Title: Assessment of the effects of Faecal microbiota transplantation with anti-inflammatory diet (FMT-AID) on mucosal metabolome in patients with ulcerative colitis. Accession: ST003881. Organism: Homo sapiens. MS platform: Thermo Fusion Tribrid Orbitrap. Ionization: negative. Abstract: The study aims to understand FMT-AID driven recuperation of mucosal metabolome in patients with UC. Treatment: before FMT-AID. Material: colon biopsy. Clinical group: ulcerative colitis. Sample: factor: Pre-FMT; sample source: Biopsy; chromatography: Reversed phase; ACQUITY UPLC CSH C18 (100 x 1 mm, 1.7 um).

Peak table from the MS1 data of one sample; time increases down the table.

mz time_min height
260.1042 5.34 2.8e4
457.2419 5.34 1.7e4
167.0328 5.34 1.7e4
412.2204 5.34 1.0e4
537.0028 5.34 1.0e4
529.9854 5.34 9.1e3
169.0506 5.34 8.7e3
201.0769 5.34 7.6e3
348.0051 5.37 6.8e4
401.0282 5.37 6.2e4
407.0451 5.37 3.6e4
257.0569 5.37 3.4e4
330.2036 5.37 3.0e4
461.9982 5.37 2.7e4
615.2635 5.37 2.6e4
443.9931 5.37 2.6e4
284.9912 5.37 1.8e4
349.0132 5.37 1.7e4
251.1137 5.37 1.5e4
229.1559 5.37 1.4e4
353.0090 5.37 1.4e4
336.1566 5.37 1.3e4
359.1937 5.37 1.3e4
323.0119 5.37 1.2e4
136.8916 5.37 1.2e4
344.0403 5.37 9.7e3
419.0008 5.37 9.5e3
475.0325 5.37 8.1e3
355.1988 5.37 7.1e3
394.0107 5.40 8.0e4
273.0519 5.40 7.0e4
497.1421 5.40 6.1e4
298.1410 5.40 4.7e4
261.0414 5.40 4.4e4
351.0134 5.40 3.3e4
387.1888 5.40 2.4e4
249.0882 5.40 2.3e4
293.0522 5.40 1.7e4
286.1775 5.40 1.5e4
329.0288 5.40 1.2e4
367.1988 5.40 1.1e4
236.9266 5.40 8.2e3
175.0612 5.40 8.1e3
156.0301 5.40 7.7e3
184.9930 5.40 7.6e3
308.1254 5.43 4.1e4
456.2103 5.43 2.5e4
284.1618 5.43 2.1e4
118.9326 5.43 1.2e4
511.9804 5.43 1.1e4
386.2048 5.43 1.1e4
371.1938 5.43 8.0e3
332.0275 5.43 7.4e3
173.1183 5.43 6.7e3
245.1297 5.46 9.7e4
277.0654 5.46 5.4e4
497.1892 5.46 5.2e4
417.1629 5.46 4.6e4
583.3603 5.46 4.3e4
142.0661 5.46 4.1e4
272.1618 5.46 3.7e4
278.1148 5.46 3.5e4
366.1057 5.46 2.9e4
328.1880 5.46 2.7e4
297.1557 5.46 2.6e4
89.0263 5.46 1.7e4
313.0791 5.46 1.1e4
559.2738 5.46 1.0e4
201.1132 5.46 7.9e3
176.9521 5.46 7.5e3
357.0829 5.49 5.0e4
291.1352 5.49 4.9e4
302.1360 5.49 1.9e4
211.0473 5.49 1.4e4
337.0445 5.49 8.1e3
400.1979 5.52 1.2e5
240.9942 5.52 6.2e4
331.0607 5.52 5.9e4
294.9778 5.52 5.3e4
258.0481 5.52 4.3e4
389.1681 5.52 3.2e4
263.0398 5.52 3.1e4
394.0564 5.52 2.6e4
754.2706 5.52 2.5e4
259.0760 5.52 2.5e4
416.2153 5.52 2.3e4
295.1277 5.52 1.9e4
377.0661 5.52 1.4e4
284.1254 5.52 1.4e4
513.3411 5.52 1.1e4
112.0039 5.52 7.3e3
266.0284 5.55 8.1e4
163.0400 5.55 7.7e4
135.0450 5.55 4.8e4
325.9732 5.55 4.4e4
544.2263 5.55 3.2e4
378.9962 5.55 2.8e4
239.0093 5.55 2.8e4
293.1145 5.55 2.6e4
393.1419 5.55 2.4e4
295.1401 5.55 2.4e4
127.0399 5.55 2.2e4
219.0874 5.55 2.1e4
263.9733 5.55 2.0e4
381.2146 5.55 1.7e4
385.0130 5.55 1.4e4
502.2157 5.55 1.3e4
385.2096 5.55 7.5e3
311.0088 5.58 7.6e4
219.0511 5.58 6.1e4
317.0256 5.58 5.3e4
330.1672 5.58 2.9e4
208.0616 5.58 2.6e4
374.1571 5.58 2.6e4
143.0349 5.58 2.3e4
319.0971 5.58 1.9e4
302.1723 5.58 1.3e4
627.3478 5.58 1.2e4
192.0666 5.58 8.9e3
490.8178 5.58 7.4e3
225.1134 5.58 6.8e3
123.0279 5.58 6.5e3
162.9823 5.58 6.4e3
279.0988 5.61 4.6e4
456.1755 5.61 2.9e4
644.2902 5.61 2.5e4
99.0450 5.61 1.5e4
264.0127 5.61 1.2e4
412.2205 5.61 7.9e3
191.0577 5.64 1.2e5
192.0501 5.64 7.3e4
275.0322 5.64 4.7e4
289.9798 5.64 2.7e4
388.1728 5.64 2.6e4
148.0437 5.64 2.4e4
403.1837 5.64 2.2e4
523.2157 5.64 1.0e4
376.0864 5.64 9.2e3
105.0191 5.64 7.0e3
320.0125 5.67 2.7e4
326.0295 5.67 2.0e4
312.1931 5.67 1.6e4
154.9750 5.67 1.2e4
529.2994 5.67 1.1e4
668.0957 5.67 7.8e3
248.0777 5.67 7.6e3
379.0505 5.67 7.0e3
240.9029 5.67 6.3e3
360.1779 5.70 2.8e4
183.0298 5.70 2.8e4
393.1235 5.70 2.6e4
291.0988 5.70 2.6e4
192.0302 5.70 2.3e4
229.1558 5.70 1.8e4
188.0353 5.70 1.4e4
431.1787 5.70 1.0e4
176.0353 5.70 9.3e3
126.9049 5.70 8.5e3
226.9276 5.70 8.5e3
626.3636 5.70 7.9e3
237.9078 5.70 7.3e3
161.0818 5.73 7.0e4
314.1724 5.73 2.7e4
220.0616 5.73 2.6e4
222.0772 5.73 2.3e4
573.2530 5.73 1.1e4
341.1832 5.73 1.1e4
103.0035 5.73 8.7e3
225.0171 5.73 7.3e3
322.1410 5.76 5.7e4
284.1618 5.76 3.8e4
281.1120 5.76 2.9e4
716.2936 5.76 2.6e4
407.1573 5.76 1.1e4
445.1942 5.76 9.7e3
444.2465 5.76 8.0e3
146.0246 5.76 7.3e3
112.0515 5.76 6.7e3
322.0026 5.79 2.5e4
128.0174 5.79 2.2e4
162.9337 5.79 1.1e4
292.1306 5.79 9.9e3
445.0825 5.79 9.7e3
73.0293 5.79 7.3e3
224.9993 5.79 7.3e3
143.9338 5.79 6.6e3
204.0303 5.82 6.9e4
112.9990 5.82 2.2e4
258.0385 5.82 2.1e4
206.0459 5.82 1.6e4
472.2415 5.82 1.3e4
366.2149 5.82 1.3e4
394.1386 5.82 9.3e3
150.9820 5.82 8.3e3
326.9037 5.82 7.2e3
352.1509 5.82 6.6e3
299.9243 5.82 6.5e3
160.0403 5.85 1.1e5
285.9087 5.85 9.0e4
178.9777 5.85 5.7e4
350.1359 5.85 4.4e4
375.8781 5.85 1.3e4
584.3779 5.85 1.1e4
417.1994 5.85 9.1e3
142.9289 5.85 8.4e3
205.9327 5.85 7.9e3
227.8945 5.85 7.8e3
279.0988 5.88 2.8e4
624.2638 5.88 1.8e4
380.1464 5.88 1.6e4
489.5715 5.88 1.3e4
259.9339 5.88 1.0e4
328.1881 5.88 9.7e3
376.1880 5.88 8.4e3
184.9931 5.88 8.0e3
681.2855 5.91 4.6e4
484.2028 5.91 4.0e4
252.0879 5.91 2.7e4
403.2200 5.91 2.6e4
706.2857 5.91 1.9e4
357.2146 5.91 1.5e4
229.8743 5.91 1.5e4
452.1922 5.91 1.4e4
394.1257 5.91 1.2e4
261.0883 5.91 1.1e4
156.0301 5.91 7.7e3
373.2094 5.91 7.6e3
112.0038 5.91 7.5e3
166.0590 5.91 7.0e3
335.8911 5.93 5.2e4
342.1673 5.93 4.6e4
410.1572 5.93 3.3e4
656.3629 5.93 2.6e4
515.2836 5.93 2.5e4
371.9011 5.93 2.1e4
599.3050 5.93 1.8e4
89.0335 5.93 1.7e4
405.0806 5.93 1.2e4
155.0349 5.93 1.0e4
496.2416 5.93 1.0e4
418.0970 5.93 9.1e3
299.9193 5.93 8.0e3
159.1026 5.93 7.1e3
93.0344 5.96 2.7e4
325.8623 5.96 1.5e4
385.8738 5.96 1.1e4
216.0878 5.96 1.0e4
415.2201 5.96 9.1e3
421.8837 5.96 8.0e3
138.0559 5.99 9.9e4
281.1120 5.99 6.3e4
470.1660 5.99 3.7e4
182.0458 5.99 3.5e4
324.1930 5.99 2.1e4
653.8373 5.99 1.5e4
343.0826 5.99 1.4e4
199.0612 5.99 1.3e4
171.9469 5.99 1.1e4
162.9336 5.99 1.0e4
222.9502 5.99 1.0e4
155.0713 5.99 9.1e3
241.1196 5.99 9.0e3
173.1183 5.99 8.3e3
431.2513 5.99 8.0e3
146.9611 6.02 4.1e4
527.2127 6.02 2.4e4
316.0325 6.02 2.0e4
246.9681 6.02 1.5e4
627.1226 6.02 1.2e4
243.0511 6.02 1.0e4
183.0662 6.02 9.0e3
208.9342 6.02 8.9e3
212.9975 6.02 8.2e3
73.9704 6.02 7.9e3
336.8908 6.02 7.3e3
145.9416 6.02 6.3e3
126.0308 6.05 1.9e4
371.1938 6.05 1.1e4
95.0249 6.05 8.6e3
174.9605 6.05 7.8e3
437.8485 6.05 7.6e3
90.9940 6.08 5.0e4
356.1830 6.08 4.3e4
399.1888 6.08 3.1e4
275.8799 6.08 1.7e4
228.9603 6.08 1.4e4
355.1989 6.08 1.1e4
516.2312 6.08 9.4e3
112.9724 6.08 9.1e3
172.9579 6.08 8.2e3
121.9439 6.08 6.4e3
605.3157 6.11 1.0e5
573.2318 6.11 3.2e4
473.7239 6.11 2.0e4
189.0768 6.11 1.8e4
606.0748 6.11 1.8e4
166.9243 6.11 1.6e4
529.2631 6.11 1.5e4
318.1461 6.11 1.1e4
132.8677 6.11 1.0e4
238.9318 6.11 9.9e3
203.0197 6.11 9.7e3
458.0777 6.11 8.5e3
305.0182 6.11 7.7e3
376.0666 6.11 6.6e3
130.9289 6.11 6.6e3
304.9141 6.14 5.3e4
443.1924 6.14 4.4e4
91.0133 6.14 4.1e4
394.1621 6.14 1.5e4
514.8935 6.14 1.2e4
199.0070 6.14 1.2e4
387.2252 6.14 9.6e3
169.0506 6.14 7.7e3
784.1503 6.14 7.5e3
187.9418 6.14 7.3e3
129.9756 6.17 7.7e4
157.0117 6.17 6.2e4
181.0506 6.17 6.2e4
288.0524 6.17 3.6e4
256.9553 6.17 3.2e4
293.1509 6.17 2.8e4
513.3045 6.17 2.7e4
174.0020 6.17 2.6e4
372.9016 6.17 2.6e4
166.0509 6.17 2.1e4
348.0588 6.17 1.9e4
385.2094 6.17 1.8e4
228.0515 6.17 9.7e3
174.9604 6.17 7.1e3
154.9961 6.17 6.6e3
143.9354 6.17 6.4e3
315.0989 6.20 1.1e5
239.0563 6.20 2.7e4
319.0912 6.20 2.6e4
364.1518 6.20 1.3e4
359.8712 6.20 7.9e3
576.8640 6.20 7.2e3
85.0293 6.20 7.0e3
518.2835 6.23 3.5e4
411.1272 6.23 3.5e4
257.9138 6.23 2.4e4
242.0671 6.23 2.3e4
119.9468 6.23 2.0e4
444.1738 6.23 2.0e4
246.0385 6.23 1.1e4
109.0293 6.23 9.1e3
268.8685 6.23 8.2e3
208.0544 6.23 7.3e3
137.0355 6.23 7.2e3
127.0035 6.23 6.7e3
405.2245 6.26 4.2e4
413.2408 6.26 4.0e4
191.9463 6.26 2.6e4
203.0925 6.26 1.7e4
289.8856 6.26 1.6e4
265.0080 6.26 1.4e4
460.1075 6.26 1.2e4
298.1774 6.26 1.2e4
564.3153 6.26 9.0e3
369.8610 6.26 8.9e3
252.9036 6.26 7.7e3
206.0459 6.26 7.0e3
286.9085 6.26 6.9e3
310.9312 6.29 8.9e4
248.9606 6.29 8.5e4
164.9272 6.29 4.3e4
152.9784 6.29 3.0e4
233.1032 6.29 2.7e4
763.3574 6.29 2.5e4
201.0769 6.29 1.9e4
263.0675 6.29 1.9e4
589.2843 6.29 1.6e4
413.2045 6.29 1.4e4
445.2308 6.29 1.3e4
243.9470 6.29 1.3e4
358.1987 6.29 1.2e4
497.5689 6.29 1.1e4
428.2154 6.29 1.0e4
194.9898 6.29 9.7e3
139.0399 6.29 9.3e3
254.9171 6.29 7.9e3
367.1036 6.29 7.5e3
113.0606 6.29 6.9e3
390.8743 6.29 6.4e3
286.1775 6.32 3.0e4
320.0753 6.32 2.9e4
169.9917 6.32 2.7e4
562.2522 6.32 1.9e4
136.0403 6.32 1.8e4
232.9148 6.32 1.5e4
240.0515 6.32 1.4e4
126.0017 6.32 1.3e4
383.0851 6.32 9.4e3
733.3902 6.32 7.5e3
150.9826 6.32 6.9e3
124.0402 6.35 2.2e4
381.2146 6.35 2.1e4
317.0416 6.35 2.0e4
284.1618 6.35 1.7e4
